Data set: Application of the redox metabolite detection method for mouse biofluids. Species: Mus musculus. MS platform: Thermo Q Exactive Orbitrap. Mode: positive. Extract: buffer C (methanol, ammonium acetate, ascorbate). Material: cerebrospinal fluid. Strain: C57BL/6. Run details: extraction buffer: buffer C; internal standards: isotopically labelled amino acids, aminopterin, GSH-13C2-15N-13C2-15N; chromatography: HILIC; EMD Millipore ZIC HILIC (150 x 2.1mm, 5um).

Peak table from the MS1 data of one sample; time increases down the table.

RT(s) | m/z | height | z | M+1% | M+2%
447 | 759.220 | 3.0e4 | - | - | -
447 | 175.071 | 2.9e4 | - | - | -
447 | 122.060 | 2.9e4 | - | - | -
447 | 260.076 | 2.3e4 | - | - | -
449 | 399.146 | 6.8e4 | - | - | -
449 | 465.033 | 5.0e4 | - | - | -
449 | 332.998 | 2.5e4 | - | - | -
449 | 493.407 | 2.4e4 | - | - | -
449 | 203.143 | 2.1e4 | - | - | -
450 | 450.022 | 8.5e4 | - | - | -
450 | 378.113 | 6.6e4 | - | - | -
450 | 173.081 | 4.8e4 | - | - | -
450 | 203.139 | 2.5e4 | - | - | -
450 | 235.030 | 2.4e4 | - | - | -
450 | 201.087 | 2.4e4 | - | - | -
450 | 343.113 | 2.1e4 | - | - | -
450 | 181.122 | 2.1e4 | - | - | -
450 | 213.185 | 2.1e4 | - | - | -
450 | 251.095 | 1.9e4 | - | - | -
450 | 333.129 | 1.9e4 | - | - | -
452 | 251.988 | 1.1e5 | - | - | -
452 | 156.074 | 1.0e5 | - | - | -
452 | 220.081 | 9.7e4 | - | - | -
452 | 123.044 | 8.5e4 | - | - | -
452 | 348.103 | 7.7e4 | - | - | -
452 | 241.154 | 7.5e4 | - | - | -
452 | 377.118 | 7.4e4 | - | - | -
452 | 147.044 | 7.0e4 | - | - | -
452 | 388.095 | 6.1e4 | - | - | -
452 | 254.106 | 5.8e4 | - | - | -
452 | 144.096 | 4.2e4 | - | - | -
452 | 400.096 | 4.0e4 | - | - | -
452 | 257.026 | 2.9e4 | - | - | -
452 | 580.321 | 2.9e4 | - | - | -
452 | 445.119 | 2.8e4 | - | - | -
452 | 111.092 | 2.5e4 | - | - | -
452 | 129.091 | 2.3e4 | - | - | -
452 | 194.113 | 2.1e4 | - | - | -
452 | 118.065 | 2.1e4 | - | - | -
452 | 355.116 | 2.0e4 | - | - | -
453 | 252.107 | 5.3e4 | - | - | -
453 | 662.063 | 5.3e4 | - | - | -
453 | 320.108 | 3.5e4 | - | - | -
453 | 338.119 | 2.2e4 | - | - | -
455 | 127.076 | 9.2e4 | - | - | -
455 | 119.049 | 6.1e4 | - | - | -
455 | 360.101 | 4.2e4 | - | - | -
455 | 103.039 | 2.5e4 | - | - | -
455 | 184.108 | 2.5e4 | - | - | -
455 | 122.096 | 2.4e4 | - | - | -
456 | 663.046 | 2.4e4 | - | - | -
458 | 277.040 | 8.1e4 | - | - | -
458 | 296.072 | 7.9e4 | - | - | -
458 | 296.085 | 5.9e4 | - | - | -
458 | 212.103 | 5.8e4 | - | - | -
458 | 322.103 | 5.6e4 | - | - | -
458 | 150.076 | 5.1e4 | - | - | -
458 | 312.050 | 3.7e4 | - | - | -
458 | 271.023 | 3.7e4 | - | - | -
458 | 111.117 | 3.1e4 | - | - | -
458 | 352.046 | 2.9e4 | - | - | -
458 | 111.055 | 2.9e4 | - | - | -
458 | 535.264 | 2.8e4 | - | - | -
458 | 217.107 | 2.6e4 | - | - | -
458 | 183.101 | 2.6e4 | - | - | -
458 | 155.154 | 2.4e4 | - | - | -
460 | 341.058 | 6.7e4 | - | - | -
460 | 254.024 | 5.0e4 | - | - | -
460 | 218.987 | 4.4e4 | - | - | -
460 | 388.106 | 4.0e4 | - | - | -
460 | 229.081 | 2.9e4 | - | - | -
460 | 132.065 | 2.9e4 | - | - | -
460 | 193.122 | 2.7e4 | - | - | -
460 | 158.117 | 2.3e4 | - | - | -
460 | 533.387 | 2.2e4 | - | - | -
460 | 163.112 | 1.8e4 | - | - | -
461 | 373.025 | 5.3e4 | - | - | -
461 | 215.066 | 5.3e4 | - | - | -
461 | 401.079 | 4.1e4 | - | - | -
461 | 488.300 | 3.5e4 | - | - | -
461 | 173.153 | 2.9e4 | - | - | -
461 | 472.339 | 2.9e4 | - | - | -
461 | 431.383 | 2.8e4 | - | - | -
461 | 197.154 | 2.8e4 | - | - | -
461 | 239.128 | 2.5e4 | - | - | -
461 | 614.482 | 2.5e4 | - | - | -
461 | 131.085 | 2.3e4 | - | - | -
463 | 319.076 | 9.8e4 | - | - | -
463 | 171.076 | 4.8e4 | - | - | -
463 | 390.102 | 3.7e4 | - | - | -
463 | 142.050 | 3.3e4 | - | - | -
463 | 374.119 | 2.6e4 | - | - | -
464 | 379.098 | 1.0e5 | - | - | -
464 | 143.081 | 6.4e4 | - | - | -
464 | 157.122 | 2.9e4 | - | - | -
464 | 180.069 | 2.3e4 | - | - | -
466 | 202.118 | 5.3e4 | - | - | -
466 | 141.051 | 3.7e4 | - | - | -
466 | 285.071 | 3.6e4 | - | - | -
466 | 215.175 | 3.1e4 | - | - | -
